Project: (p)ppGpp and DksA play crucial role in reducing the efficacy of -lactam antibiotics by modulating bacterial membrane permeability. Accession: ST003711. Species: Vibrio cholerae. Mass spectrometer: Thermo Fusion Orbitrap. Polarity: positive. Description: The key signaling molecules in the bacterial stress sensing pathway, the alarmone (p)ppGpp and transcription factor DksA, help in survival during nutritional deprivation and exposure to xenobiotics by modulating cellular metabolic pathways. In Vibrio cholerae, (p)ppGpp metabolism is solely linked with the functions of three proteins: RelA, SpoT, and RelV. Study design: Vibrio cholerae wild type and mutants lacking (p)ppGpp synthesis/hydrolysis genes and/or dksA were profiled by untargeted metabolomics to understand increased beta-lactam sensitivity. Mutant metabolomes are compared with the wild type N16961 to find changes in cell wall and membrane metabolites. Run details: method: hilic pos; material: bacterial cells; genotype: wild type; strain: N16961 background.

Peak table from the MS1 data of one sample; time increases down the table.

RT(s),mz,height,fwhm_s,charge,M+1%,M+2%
240,251.205,1.4e4,244,-,-,-
240,887.455,1.2e4,43,-,-,-
240,866.525,1.1e4,48,-,-,-
240,824.666,1.1e4,43,-,-,-
240,868.522,9.6e3,43,-,-,-
240,773.858,8.7e3,44,-,-,-
240,803.737,8.4e3,43,-,-,-
240,799.743,8.0e3,41,-,-,-
240,564.481,7.6e3,44,-,-,-
240,904.390,7.3e3,28,-,-,-
240,899.434,7.2e3,39,-,-,-
240,826.664,7.0e3,39,-,-,-
240,910.381,6.9e3,36,-,-,-
240,587.505,6.3e3,36,-,-,-
240,124.083,6.3e3,59,-,-,-
241,260.761,9.6e4,94,-,-,-
241,116.891,3.5e4,98,-,-,-
241,82.053,2.6e4,248,-,-,-
241,271.806,1.6e4,57,-,-,-
241,864.528,1.4e4,41,-,-,-
241,798.782,1.2e4,44,-,-,-
241,534.291,1.1e4,161,-,-,-
241,841.602,1.1e4,37,-,-,-
241,777.852,9.6e3,41,-,-,-
241,490.548,8.9e3,62,-,-,-
241,284.805,8.3e3,53,-,-,-
241,179.064,7.7e3,39,-,-,-
241,871.481,7.4e3,27,-,-,-
241,136.076,7.4e3,80,-,-,-
241,306.740,7.3e3,41,-,-,-
241,850.551,6.7e3,25,-,-,-
241,556.491,6.3e3,12,-,-,-
241,869.483,6.2e3,28,-,-,-
243,336.691,8.9e4,93,-,-,-
243,334.693,6.1e4,93,-,-,-
243,244.787,4.3e4,51,-,-,-
243,254.967,1.3e4,39,-,-,-
243,273.803,1.3e4,66,-,-,-
243,439.640,1.2e4,48,-,-,-
243,863.567,1.1e4,37,-,-,-
243,801.740,9.8e3,39,-,-,-
243,502.244,9.3e3,80,-,-,-
243,820.672,8.6e3,37,-,-,-
243,924.358,7.7e3,37,-,-,-
243,124.059,7.6e3,12,-,-,-
243,926.355,7.3e3,27,-,-,-
243,136.112,6.8e3,27,-,-,-
243,298.726,6.6e3,23,-,-,-
243,132.066,6.4e3,34,-,-,-
245,96.922,3.9e4,170,-,-,-
245,289.777,2.8e4,76,-,-,-
245,840.641,1.6e4,46,-,-,-
245,81.045,1.3e4,269,-,-,-
245,266.753,1.1e4,94,-,-,-
245,775.855,1.1e4,44,-,-,-
245,883.460,8.6e3,39,-,-,-
245,176.875,7.7e3,44,-,-,-
247,186.828,4.8e4,96,-,-,-
247,246.784,4.5e4,96,-,-,-
247,412.621,4.2e4,48,-,-,-
247,292.994,2.7e4,12,-,-,-
247,345.739,1.7e4,48,-,-,-
247,845.596,1.5e4,43,-,-,-
247,121.040,1.3e4,9,-,-,-
247,815.717,1.2e4,43,-,-,-
247,435.645,1.2e4,62,-,-,-
247,885.458,1.1e4,44,-,-,-
247,569.534,9.3e3,41,-,-,-
247,368.924,8.9e3,7,-,-,-
247,302.746,8.9e3,41,-,-,-
247,889.452,8.7e3,37,-,-,-
247,350.952,8.6e3,9,-,-,-
247,847.593,8.4e3,39,-,-,-
247,268.831,8.1e3,46,-,-,-
247,440.859,8.1e3,7,-,-,-
247,905.426,8.0e3,39,-,-,-
247,452.322,7.6e3,105,-,-,-
247,754.926,7.0e3,36,-,-,-
247,756.923,6.9e3,18,-,-,-
247,97.040,6.9e3,60,-,-,-
247,357.240,6.3e3,12,-,-,-
247,270.829,6.3e3,28,-,-,-
247,222.796,6.3e3,18,-,-,-
247,114.066,6.0e3,37,-,-,-
247,442.856,6.0e3,9,-,-,-
248,437.642,1.9e4,44,-,-,-
248,248.781,1.8e4,96,-,-,-
248,366.926,1.8e4,12,-,-,-
248,838.643,1.7e4,46,-,-,-
248,794.787,1.4e4,44,-,-,-
248,842.638,1.2e4,39,-,-,-
248,821.708,1.0e4,41,-,-,-
248,277.020,9.8e3,11,-,-,-
248,419.671,9.6e3,44,-,-,-
248,259.165,9.6e3,7,-,-,-
248,84.045,9.1e3,170,-,-,-
248,309.247,7.4e3,67,-,-,-
248,334.303,7.2e3,133,-,-,-
248,190.823,7.0e3,36,-,-,-
248,849.590,6.6e3,16,-,-,-
248,338.342,6.6e3,20,-,-,-
248,509.578,6.5e3,37,-,-,-
248,834.649,6.5e3,34,-,-,-
248,137.944,6.0e3,51,-,-,-
250,264.755,4.4e4,94,-,-,-
250,365.707,1.6e4,46,-,-,-
250,188.128,1.1e4,34,-,-,-
250,448.254,9.4e3,145,-,-,-
250,144.138,7.5e3,80,-,-,-
250,929.314,7.2e3,36,-,-,-
250,95.060,7.1e3,37,-,-,-
250,200.997,6.8e3,14,-,-,-
250,355.981,6.3e3,18,-,-,-
252,114.894,8.6e4,128,-,-,-
252,350.327,1.9e4,301,-,-,-
252,819.711,1.6e4,43,-,-,-
252,857.576,1.1e4,41,-,-,-
252,309.227,1.1e4,269,-,-,-
252,242.077,1.0e4,21,-,-,-
252,901.431,9.9e3,46,-,-,-
252,221.138,8.1e3,55,-,-,-
252,219.134,7.8e3,16,-,-,-
252,602.471,7.5e3,41,-,-,-
252,450.611,6.8e3,43,-,-,-
252,585.508,6.2e3,37,-,-,-
254,282.049,6.7e4,23,1,12,-
254,252.189,2.1e4,336,-,-,-
254,663.454,1.3e4,175,-,-,-
254,880.502,1.1e4,46,-,-,-
254,474.574,9.2e3,69,-,-,-
254,155.118,6.7e3,39,-,-,-
254,823.705,6.3e3,21,-,-,-
254,140.107,6.0e3,16,-,-,-
256,434.313,2.4e4,28,-,-,-
256,332.331,2.1e4,14,-,-,-
256,836.646,1.2e4,44,-,-,-
256,106.086,1.1e4,7,-,-,-
256,513.572,1.1e4,44,-,-,-
256,266.075,9.2e3,18,-,-,-
256,377.263,8.8e3,66,-,-,-
256,540.517,7.2e3,36,-,-,-
257,223.972,6.1e4,9,-,-,-
257,297.905,4.0e4,9,-,-,-
257,188.068,3.4e4,11,-,-,-
257,281.931,2.3e4,7,-,-,-
257,172.094,2.2e4,9,-,-,-
257,207.998,2.1e4,9,-,-,-
257,373.835,2.1e4,9,-,-,-
257,371.837,2.0e4,9,-,-,-
257,299.902,1.7e4,9,-,-,-
257,355.864,1.5e4,7,-,-,-
257,359.156,1.5e4,21,-,-,-
257,148.097,1.2e4,11,-,-,-
257,431.793,1.1e4,7,-,-,-
257,445.770,9.6e3,7,-,-,-
257,571.531,9.4e3,41,-,-,-
257,903.428,8.6e3,43,-,-,-
257,780.811,8.6e3,34,-,-,-
257,694.374,8.3e3,36,-,-,-
257,197.873,8.0e3,46,-,-,-
257,146.081,7.4e3,66,-,-,-
257,493.604,7.2e3,44,-,-,-
257,927.316,7.0e3,39,-,-,-
257,107.086,6.6e3,80,-,-,-
257,848.554,6.5e3,36,-,-,-
257,125.071,6.3e3,34,-,-,-
257,89.079,6.1e3,27,-,-,-
259,175.002,2.5e4,14,-,-,-
259,817.714,1.6e4,43,-,-,-
259,822.669,1.1e4,43,-,-,-
259,357.861,1.1e4,7,-,-,-
259,423.666,1.1e4,48,-,-,-
259,349.733,1.1e4,50,-,-,-
259,800.779,9.0e3,37,-,-,-
259,480.280,8.1e3,117,-,-,-
259,153.127,7.4e3,51,-,-,-
259,416.616,7.3e3,39,-,-,-
259,156.984,7.1e3,50,-,-,-
261,202.144,3.4e4,25,-,-,-
261,256.069,1.3e4,11,-,-,-
261,528.538,1.1e4,44,-,-,-
261,526.540,9.4e3,39,-,-,-
261,436.254,9.1e3,92,-,-,-
261,548.507,9.1e3,43,-,-,-
261,692.377,7.1e3,39,-,-,-
261,139.123,6.8e3,23,-,-,-
261,394.347,6.8e3,14,-,-,-
261,467.168,6.3e3,16,-,-,-
263,322.714,3.6e4,51,-,-,-
263,495.601,1.4e4,66,-,-,-
263,511.575,1.0e4,64,-,-,-
263,360.213,8.9e3,16,-,-,-
263,359.984,8.4e3,89,-,-,-
263,604.468,7.4e3,32,-,-,-
263,664.458,6.9e3,46,-,-,-
263,515.570,6.3e3,27,-,-,-
263,481.624,6.0e3,20,-,-,-
264,263.139,1.0e4,12,-,-,-
264,113.060,6.1e3,34,-,-,-
264,122.097,6.0e3,14,-,-,-
266,229.155,6.4e4,41,1,14,-
266,291.775,9.5e3,64,-,-,-
266,189.052,8.3e3,76,-,-,-
266,409.272,7.7e3,37,-,-,-
266,685.203,7.0e3,50,-,-,-
268,402.212,2.7e4,12,-,-,-
268,530.629,1.5e4,20,-,-,-
268,606.559,1.1e4,18,-,-,-
268,662.520,1.0e4,14,-,-,-
268,218.926,8.8e3,12,-,-,-
268,574.611,7.8e3,18,-,-,-
268,299.054,7.7e3,108,-,-,-
268,156.066,6.0e3,11,-,-,-
270,268.878,8.0e4,14,-,-,-
270,216.928,6.2e4,14,-,-,-
270,290.860,5.3e4,16,-,-,-
270,252.904,3.2e4,14,-,-,-
270,388.884,2.6e4,11,-,-,-
270,440.723,2.4e4,16,-,-,-
270,721.507,1.4e4,53,-,-,-
270,333.853,1.3e4,16,-,-,-
270,505.184,1.2e4,147,-,-,-
270,348.819,1.2e4,16,-,-,-
270,590.585,1.2e4,20,-,-,-
270,464.814,1.1e4,7,-,-,-
270,328.834,1.1e4,12,-,-,-
270,354.226,1.1e4,91,-,-,-
270,407.786,1.0e4,12,-,-,-
270,424.749,1.0e4,14,-,-,-
270,298.097,1.0e4,59,-,-,-
270,310.830,9.9e3,12,-,-,-
270,410.866,9.8e3,9,-,-,-
270,538.747,9.4e3,9,-,-,-
270,391.812,9.0e3,14,-,-,-
270,532.627,8.7e3,14,-,-,-
270,664.517,8.3e3,18,-,-,-
270,422.751,7.3e3,16,-,-,-
270,592.583,6.7e3,11,-,-,-
270,222.113,6.3e3,11,-,-,-
270,262.180,6.1e3,16,-,-,-
272,232.902,9.0e4,14,-,-,-
272,306.834,8.3e4,16,-,-,-
272,247.094,5.1e4,108,-,-,-
272,308.832,4.4e4,18,-,-,-
272,178.972,4.3e4,12,-,-,-
272,270.876,4.0e4,14,-,-,-
272,382.764,4.0e4,18,-,-,-
272,380.767,3.9e4,18,-,-,-
272,366.790,3.2e4,16,-,-,-
272,292.858,3.0e4,14,-,-,-
272,350.928,2.4e4,11,-,-,-
272,456.697,2.3e4,20,-,-,-
272,196.944,2.2e4,14,-,-,-
272,234.900,1.9e4,12,-,-,-
272,454.699,1.8e4,18,-,-,-
272,334.954,1.8e4,11,-,-,-
272,462.817,1.6e4,9,-,-,-
272,438.725,1.5e4,16,-,-,-
272,372.910,1.5e4,9,-,-,-
272,484.799,1.5e4,7,-,-,-
272,274.886,1.5e4,16,-,-,-
272,384.762,1.4e4,14,-,-,-
272,514.655,1.3e4,20,-,-,-
272,588.588,1.3e4,21,-,-,-
272,326.837,1.3e4,14,-,-,-
272,200.954,1.3e4,11,-,-,-
272,254.902,1.3e4,16,-,-,-
272,219.134,1.1e4,18,-,-,-
272,516.653,1.1e4,12,-,-,-
272,442.720,1.1e4,18,-,-,-
272,350.816,1.0e4,14,-,-,-
272,604.562,1.0e4,21,-,-,-
272,839.289,9.5e3,30,-,-,-
272,198.007,9.5e3,11,-,-,-
272,446.843,9.5e3,9,-,-,-
272,558.731,9.1e3,7,-,-,-
272,317.879,8.8e3,11,-,-,-
272,427.378,8.6e3,12,-,-,-
272,498.681,7.6e3,12,-,-,-
272,295.897,7.3e3,9,-,-,-
272,523.173,7.1e3,16,-,-,-
272,394.892,7.0e3,7,-,-,-
272,708.594,6.8e3,7,-,-,-
272,169.076,6.5e3,23,-,-,-
273,180.138,1.2e4,9,-,-,-
273,458.694,1.2e4,18,-,-,-
273,368.788,1.1e4,14,-,-,-
273,226.024,1.0e4,30,-,-,-
273,512.658,8.0e3,18,-,-,-
273,701.410,7.9e3,46,-,-,-
273,586.590,6.7e3,12,-,-,-
273,272.874,6.7e3,11,-,-,-
275,364.793,3.4e4,20,-,-,-
275,103.054,2.4e4,32,-,-,-
275,123.092,1.2e4,43,-,-,-
275,211.108,1.1e4,9,-,-,-
275,149.060,9.0e3,27,-,-,-
275,572.614,8.4e3,16,-,-,-
275,553.369,6.6e3,32,-,-,-
277,247.217,4.5e4,9,1,17,-
277,407.918,2.8e4,21,-,-,-
277,409.916,2.3e4,21,-,-,-
277,335.983,1.7e4,21,-,-,-
277,356.120,1.4e4,21,-,-,-
277,315.931,1.4e4,30,-,-,-
277,391.944,1.4e4,23,-,-,-
277,394.076,9.6e3,16,-,-,-
277,320.009,8.0e3,12,-,-,-
277,304.079,7.8e3,20,-,-,-
277,286.176,7.7e3,37,-,-,-
277,722.510,6.9e3,23,-,-,-
279,244.079,4.2e4,18,-,-,-
279,241.998,2.9e4,27,-,-,-
279,483.848,2.1e4,21,-,-,-
279,118.065,1.5e4,34,-,-,-
279,485.845,1.2e4,18,-,-,-
279,281.009,1.2e4,25,-,-,-
279,557.781,1.1e4,18,-,-,-
279,138.055,9.4e3,41,-,-,-
279,131.049,6.9e3,21,-,-,-
279,411.913,6.6e3,14,-,-,-
279,373.889,6.2e3,23,-,-,-
280,204.087,6.8e4,21,1,9,-
280,333.986,4.5e4,21,-,-,-
280,180.102,4.2e4,21,-,-,-
280,222.097,3.9e4,21,-,-,-
280,297.058,3.2e4,239,-,-,-
280,318.012,2.1e4,21,-,-,-
280,481.851,1.8e4,21,-,-,-
280,186.076,1.7e4,18,-,-,-
280,465.877,1.4e4,20,-,-,-
280,158.081,1.2e4,25,-,-,-
280,467.874,1.2e4,21,-,-,-
280,555.783,9.8e3,14,-,-,-
280,636.416,9.7e3,53,-,-,-
280,569.533,7.8e3,13,-,-,-
280,633.711,6.9e3,14,-,-,-
280,631.713,6.9e3,16,-,-,-
280,132.121,6.4e3,13,-,-,-
280,176.093,6.3e3,46,-,-,-
282,192.040,1.8e4,37,-,-,-
282,354.942,1.3e4,21,-,-,-
282,218.092,1.1e4,25,-,-,-
282,259.165,1.0e4,14,-,-,-
282,393.942,1.0e4,21,-,-,-
282,299.957,9.5e3,27,-,-,-
282,133.099,9.2e3,36,-,-,-
282,210.012,8.3e3,16,-,-,-
282,450.611,8.1e3,18,-,-,-
282,281.946,7.7e3,14,-,-,-
282,541.807,6.9e3,14,-,-,-
284,157.076,3.2e4,25,-,-,-
284,277.062,2.8e4,16,-,-,-
284,145.076,9.5e3,23,-,-,-
284,305.303,7.6e3,32,-,-,-
284,622.439,6.2e3,13,-,-,-
284,738.528,6.1e3,27,-,-,-
286,208.014,4.7e4,23,-,-,-
286,285.083,1.7e4,7,-,-,-
286,323.039,1.6e4,9,-,-,-
286,144.982,1.2e4,46,-,-,-
286,315.018,1.1e4,14,-,-,-
286,717.526,1.1e4,66,-,-,-
286,531.498,1.1e4,21,-,-,-
286,175.087,9.8e3,28,-,-,-
286,513.572,7.5e3,16,-,-,-
286,338.968,7.4e3,14,-,-,-
286,602.471,6.8e3,12,-,-,-
288,159.092,8.8e4,23,-,-,-
288,239.106,6.7e4,18,-,-,-
288,162.076,2.4e4,11,-,-,-
288,243.060,1.5e4,18,-,-,-
288,153.041,1.1e4,18,-,-,-
288,146.060,1.1e4,21,-,-,-
288,219.076,1.1e4,23,-,-,-
288,144.066,9.9e3,28,-,-,-
288,688.491,8.2e3,62,-,-,-
288,548.506,6.9e3,18,-,-,-
290,380.014,3.9e4,18,-,-,-
290,116.053,1.5e4,193,-,-,-
290,359.156,9.6e3,14,-,-,-
290,158.084,8.9e3,7,-,-,-
290,751.674,7.7e3,13,-,-,-
291,543.853,2.7e4,18,-,-,-
291,527.879,2.2e4,18,-,-,-
291,471.917,1.6e4,16,-,-,-
291,423.006,1.6e4,14,-,-,-
291,469.920,1.6e4,16,-,-,-
291,621.780,1.6e4,18,-,-,-
291,509.873,1.1e4,14,-,-,-
291,531.873,9.7e3,14,-,-,-
291,130.065,9.6e3,16,-,-,-
291,507.876,9.3e3,14,-,-,-
291,828.941,8.8e3,9,-,-,-
291,679.738,8.7e3,14,-,-,-
291,419.967,8.7e3,14,-,-,-
291,691.718,7.7e3,14,-,-,-
291,532.000,6.5e3,21,-,-,-
293,395.987,9.0e4,16,1,13,50
293,433.943,6.3e4,16,1,11,50
